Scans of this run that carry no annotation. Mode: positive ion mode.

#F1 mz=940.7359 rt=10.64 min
159.9648 : 4
226.9515 : 11
311.0374 : 5
325.0010 : 5
325.0656 : 5
430.9082 : 5
431.9430 : 5
477.3150 : 5
479.2757 : 4
522.5961 : 100
523.6014 : 49
524.6008 : 7
634.8586 : 4
667.5479 : 5

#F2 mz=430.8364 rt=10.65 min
158.9617 : 7
177.0899 : 6
207.1315 : 7
226.9522 : 100
228.9586 : 7
245.1419 : 7
270.1942 : 7
293.1168 : 8
311.2929 : 13
362.9313 : 6
375.2105 : 6
427.3346 : 7
429.2807 : 10
429.3169 : 24

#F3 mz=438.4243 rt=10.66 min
154.0876 : 62
216.9191 : 63
239.2115 : 70
241.1576 : 56
289.1509 : 66
300.9708 : 77
316.1581 : 70
357.1443 : 58
371.1642 : 100
375.1449 : 58
395.2812 : 60
400.1428 : 78
435.3458 : 70
436.3096 : 77

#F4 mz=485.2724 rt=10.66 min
137.1364 : 7
304.9332 : 7
305.1800 : 7
309.1559 : 8
416.3418 : 7
419.2053 : 9
441.2968 : 100
442.3002 : 66
443.3042 : 25
453.3025 : 7
482.2628 : 10
482.3570 : 9
483.2417 : 7
483.3442 : 23

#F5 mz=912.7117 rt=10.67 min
161.1021 : 7
181.0603 : 7
226.9495 : 18
359.1878 : 7
362.9270 : 8
441.2948 : 14
494.5670 : 100
495.5673 : 24
496.5819 : 10
497.5754 : 8
522.6138 : 7
581.3755 : 8
640.1334 : 7
909.6662 : 7

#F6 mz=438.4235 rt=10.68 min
156.0426 : 56
158.9621 : 49
242.2866 : 100
285.1546 : 66
286.3084 : 50
300.9532 : 72
307.2237 : 51
315.1617 : 55
357.2848 : 49
371.1046 : 60
371.1627 : 73
435.3789 : 54
436.2936 : 58
436.3343 : 55

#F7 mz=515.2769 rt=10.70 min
158.9664 : 11
162.1008 : 11
174.1068 : 10
214.1808 : 12
226.9493 : 27
350.1957 : 14
389.2260 : 12
430.2356 : 11
441.2923 : 30
451.3413 : 10
471.1149 : 15
473.0519 : 11
477.3092 : 100
478.3135 : 14

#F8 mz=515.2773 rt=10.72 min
111.1166 : 7
138.1423 : 8
226.9524 : 19
260.0807 : 8
311.9331 : 17
329.2040 : 8
379.9128 : 9
383.0966 : 7
441.2968 : 28
473.1012 : 16
477.3109 : 100
478.3134 : 24
512.3000 : 8
513.4119 : 19

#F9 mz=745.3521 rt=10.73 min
184.8847 : 24
226.9504 : 42
307.1114 : 18
329.2076 : 22
345.2361 : 17
361.1969 : 22
430.9059 : 22
431.2775 : 100
432.2832 : 52
441.2866 : 17
503.3477 : 16
510.3501 : 19
742.4333 : 24
743.4218 : 26

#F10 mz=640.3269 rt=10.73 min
162.0501 : 56
207.0992 : 43
218.1834 : 50
237.9382 : 46
283.2611 : 92
301.2163 : 42
311.2915 : 56
488.7969 : 48
515.8947 : 43
522.5831 : 64
567.8643 : 44
569.3141 : 53
637.9609 : 42
638.5060 : 100

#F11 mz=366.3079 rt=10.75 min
102.0906 : 4
144.1712 : 5
158.1501 : 4
284.2944 : 100
285.2972 : 22
286.2898 : 6
364.1409 : 5

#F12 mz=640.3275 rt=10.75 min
211.0039 : 50
243.1730 : 43
283.2655 : 100
284.2779 : 49
311.2916 : 56
327.2324 : 55
391.2275 : 44
441.2938 : 65
442.3023 : 66
476.1870 : 47
555.3820 : 41
630.9658 : 42
638.3339 : 52
638.5157 : 67

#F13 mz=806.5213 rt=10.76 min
97.0963 : 8
226.9514 : 9
388.3538 : 13
389.3692 : 7
438.5041 : 38
439.5053 : 17
440.5034 : 8
441.2986 : 100
442.2988 : 55
443.3056 : 10
444.3302 : 6
505.0732 : 6
803.5182 : 6
803.5825 : 8

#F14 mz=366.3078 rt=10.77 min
97.1019 : 7
100.1134 : 7
102.0908 : 7
190.9568 : 6
216.9270 : 6
227.9573 : 11
232.9821 : 7
284.2955 : 100
285.2982 : 16
301.2101 : 6
309.2246 : 7
329.1279 : 6
353.1847 : 6
364.1687 : 8

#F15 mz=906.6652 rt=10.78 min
226.9500 : 24
283.2615 : 6
362.9264 : 10
441.2961 : 100
442.2983 : 24
443.3033 : 10
485.3649 : 15
486.3658 : 6
490.3420 : 6
494.5647 : 24
634.8773 : 6
635.8784 : 7
770.8525 : 9
903.5618 : 19

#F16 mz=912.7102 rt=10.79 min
226.9496 : 7
227.0726 : 6
415.2683 : 6
420.8892 : 5
440.9589 : 5
441.3070 : 6
455.3132 : 15
494.5638 : 100
495.5671 : 45
496.5677 : 6
522.5963 : 9
593.2802 : 7
909.6460 : 8
910.6487 : 8

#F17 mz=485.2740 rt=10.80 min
153.1618 : 5
218.1183 : 6
226.9549 : 7
427.3502 : 8
441.2953 : 100
442.3019 : 63
443.3000 : 19
444.3370 : 8
444.3834 : 12
482.2616 : 7
482.3741 : 5
483.2603 : 7
483.3214 : 5
483.4100 : 6

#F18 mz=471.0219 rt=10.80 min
135.0071 : 28
170.0992 : 27
172.1130 : 100
175.0116 : 63
184.8843 : 27
218.9155 : 26
226.9554 : 27
265.9609 : 38
310.2784 : 26
335.1441 : 25
387.1472 : 27
433.0088 : 30
469.2902 : 64
469.3866 : 47

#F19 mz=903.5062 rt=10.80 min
226.9518 : 9
315.1541 : 6
441.2966 : 100
442.2993 : 37
443.3055 : 6
485.3565 : 10
770.8479 : 6

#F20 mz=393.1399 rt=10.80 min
55.9867 : 65
183.1055 : 47
243.9455 : 46
253.1816 : 56
287.1393 : 51
306.2499 : 64
306.8913 : 44
352.2125 : 46
389.2959 : 49
390.2613 : 100
391.1923 : 54
391.2638 : 75
391.3123 : 58
391.4702 : 55

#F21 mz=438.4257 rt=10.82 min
137.1337 : 35
142.1138 : 41
188.9957 : 34
214.2525 : 57
242.2864 : 52
315.1581 : 39
369.1012 : 34
371.1612 : 92
373.0957 : 41
389.9054 : 34
423.2961 : 36
435.2978 : 100
436.2514 : 38
436.2876 : 74

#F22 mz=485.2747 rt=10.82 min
133.0927 : 13
166.0952 : 11
184.0629 : 12
352.0040 : 13
424.0046 : 12
434.9496 : 12
441.2980 : 100
442.3025 : 77
444.3863 : 25
465.8082 : 12
482.2562 : 27
483.2730 : 16
483.3512 : 24
483.7721 : 12

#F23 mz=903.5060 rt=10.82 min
158.9641 : 12
226.9498 : 37
227.9539 : 9
362.9243 : 12
430.9179 : 10
441.2978 : 100
442.2990 : 40
443.3012 : 17
494.5687 : 15
634.8708 : 10
654.2755 : 9
770.8433 : 9
900.4834 : 9
901.5250 : 9

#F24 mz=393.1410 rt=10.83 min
87.8727 : 53
107.0801 : 67
116.0536 : 69
133.0813 : 64
157.1054 : 69
158.9616 : 100
179.7979 : 62
183.0977 : 51
285.3016 : 50
309.2457 : 54
337.2829 : 54
390.1844 : 55
390.2608 : 89
390.7310 : 50

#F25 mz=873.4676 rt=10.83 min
226.9473 : 26
265.9568 : 9
315.1611 : 9
438.5013 : 35
439.4991 : 15
441.2954 : 66
442.3014 : 17
455.3108 : 100
456.3158 : 34
457.2769 : 13
457.3105 : 12
457.3599 : 11
471.1187 : 10
522.6074 : 9

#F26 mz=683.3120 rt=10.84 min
150.1283 : 37
158.9634 : 67
249.1515 : 41
267.1253 : 34
299.1788 : 34
358.3722 : 34
403.1703 : 36
483.3476 : 34
517.3519 : 100
613.3987 : 42
619.4581 : 51
663.4615 : 48
679.4530 : 40
681.4719 : 42

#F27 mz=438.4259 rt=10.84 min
158.9641 : 25
185.8980 : 29
214.2520 : 40
242.2836 : 36
315.1545 : 100
320.8697 : 26
352.1384 : 26
369.2235 : 27
371.1637 : 29
435.2319 : 28
435.2866 : 44
435.3280 : 30
435.3647 : 32
436.2929 : 40

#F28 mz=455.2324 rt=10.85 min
166.0106 : 56
189.0888 : 58
252.8750 : 100
286.1021 : 80
316.1604 : 67
330.1721 : 58
356.2994 : 62
385.0363 : 57
386.1813 : 57
391.2898 : 54
413.2679 : 91
416.3197 : 89
431.9624 : 66
453.2441 : 59

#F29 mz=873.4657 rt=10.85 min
226.9517 : 20
315.1656 : 7
383.2898 : 13
438.5034 : 20
439.5083 : 20
441.2984 : 100
442.3000 : 25
443.3010 : 8
454.3689 : 6
455.3124 : 69
456.3175 : 31
457.2600 : 8
457.3615 : 7
605.8909 : 8

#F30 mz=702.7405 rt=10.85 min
158.9635 : 25
196.1004 : 9
226.9501 : 100
244.9633 : 10
362.9246 : 15
377.2469 : 10
430.9157 : 51
472.1216 : 9
498.8943 : 15
566.8885 : 33
567.8903 : 13
632.5957 : 11
654.5859 : 10
698.9807 : 11

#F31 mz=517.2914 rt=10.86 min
158.9634 : 24
226.9480 : 39
243.9438 : 50
321.8650 : 28
357.3332 : 26
441.2983 : 51
443.3042 : 28
477.3126 : 100
478.3197 : 44
485.2964 : 33
501.4829 : 22
514.4244 : 21
515.3669 : 74
515.4466 : 29

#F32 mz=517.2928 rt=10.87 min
158.9671 : 37
226.9612 : 29
270.3168 : 30
315.0991 : 32
379.9256 : 34
391.2429 : 48
395.2432 : 44
477.3104 : 100
478.3223 : 48
485.2910 : 30
514.8135 : 44
515.3433 : 33
515.3770 : 43
515.4344 : 44

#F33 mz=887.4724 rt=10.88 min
158.9650 : 11
226.9527 : 16
339.1962 : 9
383.2180 : 6
441.3012 : 10
455.3139 : 100
455.3896 : 6
456.3141 : 35
457.2742 : 9
457.3608 : 9
589.1275 : 6
718.4449 : 6
747.4010 : 7
884.8069 : 6

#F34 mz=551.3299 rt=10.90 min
194.1210 : 54
196.1416 : 44
239.1243 : 52
254.2876 : 51
271.1516 : 51
303.2706 : 48
305.2891 : 43
460.3726 : 45
474.4110 : 83
475.4033 : 100
481.2644 : 59
482.2671 : 47
548.3517 : 57
549.4039 : 49

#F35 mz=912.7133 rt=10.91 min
226.9480 : 10
362.9158 : 6
413.7361 : 7
455.3197 : 12
483.3287 : 7
485.3542 : 6
494.5659 : 100
495.5671 : 42
496.5701 : 16
497.5738 : 7
522.5928 : 8
673.8831 : 7
779.0860 : 6
910.6413 : 7

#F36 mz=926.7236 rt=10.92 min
226.9488 : 12
243.9370 : 4
362.9203 : 5
438.5001 : 5
441.2937 : 5
494.5643 : 100
495.5676 : 29
496.5686 : 10
507.5607 : 4
522.5978 : 11
719.8638 : 5
796.7618 : 5

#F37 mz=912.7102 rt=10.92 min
226.9510 : 7
243.9425 : 5
337.1359 : 6
362.9310 : 8
379.9177 : 6
394.8950 : 5
455.3001 : 6
485.3539 : 7
494.5638 : 100
495.5674 : 65
496.5625 : 12
522.5928 : 6
909.6313 : 6
910.6464 : 8

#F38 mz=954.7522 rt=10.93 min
226.9490 : 4
430.8965 : 6
438.4942 : 5
494.5659 : 8
522.5965 : 100
523.5956 : 50
524.6049 : 11

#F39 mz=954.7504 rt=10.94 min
226.9496 : 11
319.1606 : 4
362.9272 : 5
441.3054 : 5
455.3128 : 4
494.5669 : 14
498.8965 : 5
521.8591 : 4
522.5949 : 100
523.5985 : 47
524.3168 : 4
524.6055 : 10
525.3517 : 5

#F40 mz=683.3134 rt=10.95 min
150.0159 : 61
222.1485 : 66
226.9547 : 100
230.1052 : 70
238.9918 : 56
247.8243 : 63
253.1881 : 70
283.1072 : 52
329.2070 : 52
365.1429 : 62
611.4134 : 52
613.3351 : 57
619.1027 : 53
680.4224 : 58

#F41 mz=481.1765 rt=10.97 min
191.1247 : 13
193.1272 : 12
226.9678 : 15
233.0095 : 12
293.1701 : 12
319.1432 : 12
364.8773 : 12
392.4520 : 13
441.2979 : 100
442.2956 : 53
443.3217 : 12
478.3894 : 12
479.1829 : 12
479.2859 : 19

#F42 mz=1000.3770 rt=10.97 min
226.9500 : 15
242.9244 : 14
517.2649 : 13
522.5897 : 19
522.6238 : 13
557.2209 : 19
615.2232 : 23
616.2311 : 100
617.2363 : 34
644.2614 : 15
689.2632 : 17
702.2744 : 21
838.8270 : 14
982.5426 : 14

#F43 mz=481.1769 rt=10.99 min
184.2062 : 21
242.2799 : 18
279.1240 : 20
355.2337 : 21
433.3235 : 18
437.3854 : 19
441.2976 : 100
442.3000 : 72
457.3903 : 18
474.3037 : 38
478.7825 : 18
479.2560 : 20
479.2878 : 31
479.3515 : 26

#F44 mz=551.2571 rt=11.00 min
105.0737 : 38
122.0972 : 42
130.1611 : 37
218.0747 : 38
226.9649 : 66
255.2478 : 44
287.1483 : 37
298.3414 : 43
362.1912 : 42
394.2480 : 38
481.2599 : 100
485.3758 : 41
487.3683 : 38
535.5735 : 49

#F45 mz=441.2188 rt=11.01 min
372.1681 : 5
438.5030 : 100
439.2450 : 5
439.5052 : 68

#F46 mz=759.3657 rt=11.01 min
150.1269 : 15
151.0671 : 10
216.9242 : 11
226.9455 : 13
295.0883 : 9
417.2991 : 14
430.9143 : 8
445.2906 : 100
445.3370 : 10
446.2935 : 18
755.4933 : 9
756.4517 : 10
756.5071 : 11
757.4579 : 10

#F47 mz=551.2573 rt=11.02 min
123.1168 : 60
143.0359 : 64
240.2676 : 51
245.1628 : 54
254.2888 : 68
265.9632 : 90
267.1695 : 48
447.9066 : 51
465.5251 : 63
481.2639 : 94
507.2708 : 49
535.4077 : 49
548.3864 : 48
549.4128 : 100

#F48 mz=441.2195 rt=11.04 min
371.1646 : 6
438.2402 : 5
438.5035 : 100
439.3221 : 4
439.5059 : 47

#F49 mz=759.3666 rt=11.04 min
135.0404 : 9
226.9526 : 23
265.9574 : 11
275.1588 : 10
349.1992 : 10
361.1978 : 100
362.2030 : 19
418.9265 : 8
433.2911 : 8
445.2930 : 32
446.2910 : 29
569.4252 : 8
587.4246 : 8
757.0165 : 9

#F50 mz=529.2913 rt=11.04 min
146.1176 : 39
222.1606 : 63
226.9493 : 100
253.8664 : 44
254.1455 : 47
421.2595 : 40
441.3017 : 41
442.8582 : 40
455.3153 : 53
486.3096 : 44
498.9104 : 46
526.2840 : 58
527.3922 : 57
527.4138 : 60

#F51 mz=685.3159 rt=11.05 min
146.0695 : 9
151.1296 : 9
161.1343 : 8
184.1115 : 9
226.9467 : 13
257.0981 : 9
283.2616 : 9
294.9365 : 9
350.1396 : 9
362.9183 : 13
411.3243 : 9
429.3318 : 8
491.3341 : 11
683.4327 : 100

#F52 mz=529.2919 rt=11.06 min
226.9507 : 100
254.1455 : 28
292.2338 : 30
345.2269 : 20
403.2681 : 20
455.3272 : 36
491.3274 : 60
526.2883 : 41
526.3633 : 21
526.6044 : 24
527.2816 : 28
527.3367 : 28
527.3960 : 36
527.6217 : 25

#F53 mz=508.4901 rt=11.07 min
199.1778 : 49
210.1084 : 39
256.2978 : 63
294.9343 : 39
305.1753 : 39
371.1590 : 82
373.2072 : 52
441.2994 : 100
463.3762 : 49
469.3226 : 59
470.3329 : 46
471.0977 : 51
506.2291 : 41
506.5715 : 59

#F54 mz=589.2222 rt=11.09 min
150.1267 : 14
151.1313 : 10
207.1003 : 9
232.9901 : 8
235.1318 : 36
236.1304 : 8
283.0867 : 8
455.3069 : 10
456.8369 : 8
525.3087 : 8
557.3000 : 100
558.2971 : 27
559.2986 : 20
587.5508 : 8

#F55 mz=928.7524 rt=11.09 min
226.9520 : 5
494.5647 : 100
495.5673 : 50
496.5726 : 12
522.5898 : 6

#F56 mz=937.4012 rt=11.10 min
226.9511 : 27
362.9228 : 11
447.9189 : 9
455.3172 : 10
494.5653 : 39
495.5692 : 28
508.5894 : 9
522.5956 : 100
523.6006 : 40
524.6082 : 11
539.2255 : 10
554.2549 : 21
558.3441 : 10
919.5549 : 9

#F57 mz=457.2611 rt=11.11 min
233.0893 : 7
345.2152 : 22
455.3127 : 100

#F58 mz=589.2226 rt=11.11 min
150.1270 : 22
151.1329 : 18
226.9569 : 16
235.1293 : 32
252.8753 : 15
303.0808 : 27
421.3040 : 15
547.3479 : 15
549.3434 : 16
557.2980 : 100
558.3080 : 59
559.3036 : 43
560.2949 : 14
587.4601 : 18

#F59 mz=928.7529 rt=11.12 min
226.9511 : 17
362.9281 : 8
388.8487 : 7
401.2600 : 11
463.3560 : 7
494.5643 : 100
495.5663 : 35
496.5712 : 7
498.4026 : 9
508.5831 : 8
522.5966 : 10
523.6044 : 15
925.6407 : 7
926.6436 : 8

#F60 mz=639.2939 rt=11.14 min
108.0832 : 100
229.1132 : 46
259.1322 : 66
283.2580 : 67
285.1300 : 46
301.1765 : 50
305.2480 : 48
311.2926 : 53
323.2085 : 46
426.2487 : 47
459.2982 : 54
569.3149 : 65
636.4550 : 68
637.4296 : 75

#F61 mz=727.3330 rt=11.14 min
133.9849 : 29
226.9561 : 47
245.0628 : 31
252.8843 : 34
253.0773 : 26
289.1122 : 34
363.1873 : 30
394.8679 : 30
554.3679 : 30
592.8028 : 26
685.4378 : 100
694.4390 : 29
724.6017 : 46
725.5989 : 31

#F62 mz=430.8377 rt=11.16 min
113.0973 : 6
127.1482 : 8
141.1620 : 8
149.0251 : 9
158.9637 : 13
173.0949 : 7
226.9528 : 100
272.2024 : 7
311.2940 : 11
367.2422 : 7
368.2516 : 8
427.3351 : 7
428.2529 : 6
429.3164 : 19

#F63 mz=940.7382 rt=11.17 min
226.9501 : 24
362.9279 : 11
401.2611 : 9
494.5659 : 35
495.5621 : 20
522.5967 : 100
522.7292 : 10
523.5980 : 54
524.6069 : 9
549.2486 : 10
695.3097 : 10
696.3167 : 9
937.5726 : 10
938.5676 : 10

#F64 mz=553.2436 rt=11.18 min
441.2237 : 5
497.2799 : 100
498.2812 : 36
499.2895 : 4
550.6286 : 22
551.3562 : 19
551.6323 : 15

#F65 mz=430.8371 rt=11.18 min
141.1618 : 8
149.0233 : 26
153.0538 : 9
158.9649 : 19
226.9511 : 100
227.9487 : 9
251.0241 : 10
260.0421 : 9
294.9325 : 10
295.1566 : 10
311.2924 : 11
415.2510 : 10
429.2434 : 15
429.3179 : 29

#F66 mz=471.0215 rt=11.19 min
116.0502 : 14
128.1463 : 10
158.0648 : 9
158.9667 : 8
172.1135 : 37
174.1094 : 15
175.0165 : 14
265.9608 : 17
270.0199 : 9
368.2187 : 11
441.3354 : 10
468.2995 : 9
469.3284 : 100
469.3813 : 31

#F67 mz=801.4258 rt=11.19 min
150.1308 : 76
158.9657 : 76
325.0612 : 69
357.1904 : 79
396.9042 : 80
447.8912 : 99
522.5959 : 94
600.9003 : 70
618.7483 : 70
670.4595 : 72
770.5267 : 70
799.4716 : 78
799.5986 : 100
799.6704 : 75

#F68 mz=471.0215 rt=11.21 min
116.0497 : 9
129.9908 : 10
151.1489 : 12
172.1139 : 60
265.9587 : 25
270.9847 : 9
291.8795 : 9
337.1396 : 10
403.1953 : 9
411.2871 : 9
468.2873 : 13
468.3863 : 10
469.3267 : 100
469.3805 : 37

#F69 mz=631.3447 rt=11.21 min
129.0712 : 30
158.9639 : 60
226.9517 : 95
275.1591 : 39
305.2650 : 29
362.9276 : 100
430.9111 : 53
561.3940 : 29
566.8910 : 32
599.4053 : 32
611.4719 : 35
613.4436 : 43
629.3433 : 33
629.4429 : 34

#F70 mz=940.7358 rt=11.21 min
226.9511 : 16
231.0659 : 6
362.9242 : 9
430.9044 : 8
459.6559 : 7
494.5645 : 44
495.5694 : 27
521.2451 : 6
522.5944 : 100
523.5981 : 53
524.5971 : 11
621.4276 : 6
634.8625 : 6
938.5518 : 8

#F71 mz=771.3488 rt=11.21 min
116.0534 : 17
122.0968 : 20
158.9617 : 33
226.9497 : 100
294.9439 : 18
362.9260 : 40
430.9093 : 29
459.3018 : 23
498.9024 : 50
566.8848 : 37
660.1613 : 21
767.1313 : 36
768.1418 : 24
769.1370 : 46

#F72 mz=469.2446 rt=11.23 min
128.1372 : 71
129.9888 : 100
150.1234 : 67
172.1158 : 84
173.1129 : 72
226.9496 : 64
242.2827 : 64
268.0287 : 64
350.2699 : 65
394.3029 : 77
399.2474 : 71
425.3168 : 72
449.0693 : 72
466.3623 : 87

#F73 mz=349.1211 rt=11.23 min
129.9819 : 38
141.9098 : 44
196.1450 : 48
237.1099 : 44
289.1835 : 55
301.1974 : 49
307.1878 : 41
321.2333 : 44
347.1329 : 100
347.2040 : 48
347.2504 : 33

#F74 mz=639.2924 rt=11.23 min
73.9964 : 50
209.0539 : 55
227.9540 : 73
265.0981 : 48
283.2634 : 100
311.2918 : 98
313.0190 : 53
569.3241 : 80
570.3110 : 66
635.5822 : 53
636.4394 : 51
637.4017 : 67
637.4399 : 59
637.4760 : 66

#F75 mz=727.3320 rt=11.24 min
135.1207 : 50
158.9641 : 90
239.1428 : 57
315.1209 : 58
371.1549 : 56
455.3535 : 74
500.4272 : 51
502.3254 : 52
663.4722 : 52
685.4313 : 87
686.4399 : 51
724.4221 : 53
724.5042 : 63
725.4579 : 100

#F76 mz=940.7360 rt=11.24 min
158.9626 : 11
226.9541 : 28
294.9479 : 7
337.8495 : 8
429.3070 : 7
430.9052 : 15
494.5645 : 35
495.5664 : 13
522.5951 : 100
523.6014 : 40
524.6027 : 18
643.2459 : 9
770.8727 : 7
937.6325 : 9

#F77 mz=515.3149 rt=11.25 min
135.1069 : 9
184.8874 : 9
193.1191 : 92
194.1242 : 22
226.9486 : 37
237.1105 : 100
238.1107 : 19
238.1407 : 10
243.9411 : 14
311.9300 : 13
379.9152 : 11
472.4158 : 10
512.2697 : 9
513.4136 : 13

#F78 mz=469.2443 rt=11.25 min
116.0525 : 59
150.1308 : 31
172.1141 : 100
199.9988 : 32
203.0611 : 46
226.9501 : 46
265.9657 : 41
330.1759 : 34
334.9623 : 37
346.2964 : 34
403.3242 : 32
466.5279 : 72
467.2725 : 51
467.4120 : 48

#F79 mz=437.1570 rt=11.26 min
133.0859 : 25
141.1240 : 22
153.0907 : 23
177.1263 : 24
226.9588 : 25
298.8571 : 25
300.9683 : 22
302.1584 : 22
372.1727 : 26
376.3972 : 24
420.3575 : 26
434.2904 : 71
434.3606 : 23
435.2884 : 100

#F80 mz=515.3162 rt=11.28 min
111.0850 : 10
158.9607 : 14
188.1075 : 9
193.1210 : 63
194.1223 : 9
226.9503 : 20
237.1102 : 100
254.1422 : 10
297.9011 : 9
439.2512 : 10
445.2565 : 13
472.1084 : 10
513.2036 : 11
513.4077 : 14

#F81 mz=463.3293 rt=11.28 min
127.1524 : 66
132.8402 : 80
149.0222 : 89
158.9631 : 97
219.1336 : 80
226.9500 : 100
270.9687 : 65
275.1648 : 76
326.0015 : 81
419.3173 : 84
429.0800 : 64
431.0831 : 62
461.2848 : 69
461.4055 : 96

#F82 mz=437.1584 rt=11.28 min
125.1030 : 27
172.1129 : 22
186.1855 : 17
204.0943 : 23
243.2903 : 22
320.8646 : 27
371.1608 : 18
372.1524 : 20
399.2257 : 23
418.4050 : 17
434.2846 : 100
435.1986 : 19
435.2907 : 57
435.3319 : 40

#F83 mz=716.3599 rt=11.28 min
158.9653 : 44
226.9515 : 53
243.9402 : 38
315.1938 : 41
331.1754 : 57
391.2029 : 44
423.3683 : 36
440.3718 : 100
441.3703 : 59
452.3730 : 58
454.3838 : 48
518.3862 : 44
712.4299 : 37
713.4501 : 40

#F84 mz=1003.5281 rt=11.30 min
217.0842 : 17
309.2057 : 17
347.1807 : 14
359.1822 : 56
391.2101 : 21
443.2803 : 26
459.2333 : 16
461.2859 : 100
462.2893 : 20
561.3400 : 39
562.3422 : 14
661.3934 : 31
662.3939 : 14
675.4165 : 17

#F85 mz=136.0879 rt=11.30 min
47.0358 : 5
84.8950 : 4
96.0245 : 6
106.0651 : 11
107.0691 : 11
107.0905 : 7
109.0059 : 7
118.0625 : 5
120.0797 : 28
121.0887 : 100
122.0902 : 13
134.0979 : 6
134.1210 : 6

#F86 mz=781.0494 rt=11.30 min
229.0792 : 49
281.0550 : 43
282.0491 : 61
313.1718 : 56
341.0157 : 45
353.1624 : 43
353.1887 : 44
355.0684 : 50
356.0712 : 62
357.0699 : 46
360.0230 : 65
371.0986 : 58
373.1016 : 100
447.1151 : 61

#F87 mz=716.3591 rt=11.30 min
226.9491 : 42
229.0803 : 32
230.0924 : 28
293.1089 : 34
310.3071 : 34
315.1917 : 30
440.3724 : 100
447.8983 : 41
452.3697 : 62
454.3868 : 28
667.4366 : 30
698.4777 : 35
713.5171 : 57
714.5340 : 38

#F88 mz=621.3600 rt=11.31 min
125.1009 : 44
232.1295 : 44
244.7330 : 47
266.1783 : 42
277.1956 : 49
365.2310 : 42
379.2462 : 65
449.3261 : 53
520.5682 : 41
605.4651 : 45
618.4360 : 53
619.3701 : 88
619.4127 : 99
619.4665 : 100

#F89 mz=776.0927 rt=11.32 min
223.0645 : 45
266.9995 : 27
281.0520 : 59
297.0809 : 18
299.0622 : 36
355.0693 : 58
356.0700 : 29
371.1012 : 100
372.1027 : 23
373.0930 : 28
445.1191 : 57
446.1173 : 29
503.1075 : 27
519.1335 : 22

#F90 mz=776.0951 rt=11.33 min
223.0631 : 34
266.9983 : 28
281.0489 : 26
297.0831 : 37
355.0698 : 70
371.1006 : 100
372.1051 : 38
429.0877 : 18
445.1196 : 45
446.1213 : 21
503.1057 : 19
504.1074 : 19
772.4920 : 20
773.5100 : 31

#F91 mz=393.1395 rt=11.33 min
66.9407 : 49
135.0167 : 46
149.0283 : 45
158.9646 : 62
172.1130 : 50
225.1248 : 57
226.9506 : 100
324.1075 : 54
325.2478 : 52
363.9011 : 53
373.2112 : 57
390.2576 : 71
391.2085 : 48
391.2656 : 92

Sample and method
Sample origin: Cyanobacteria
Mass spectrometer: maXis
Preparation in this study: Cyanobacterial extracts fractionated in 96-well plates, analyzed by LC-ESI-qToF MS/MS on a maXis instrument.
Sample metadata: method: LC-ESI-qToF MS/MS, maXis
Study: Cyanobacteria
Repository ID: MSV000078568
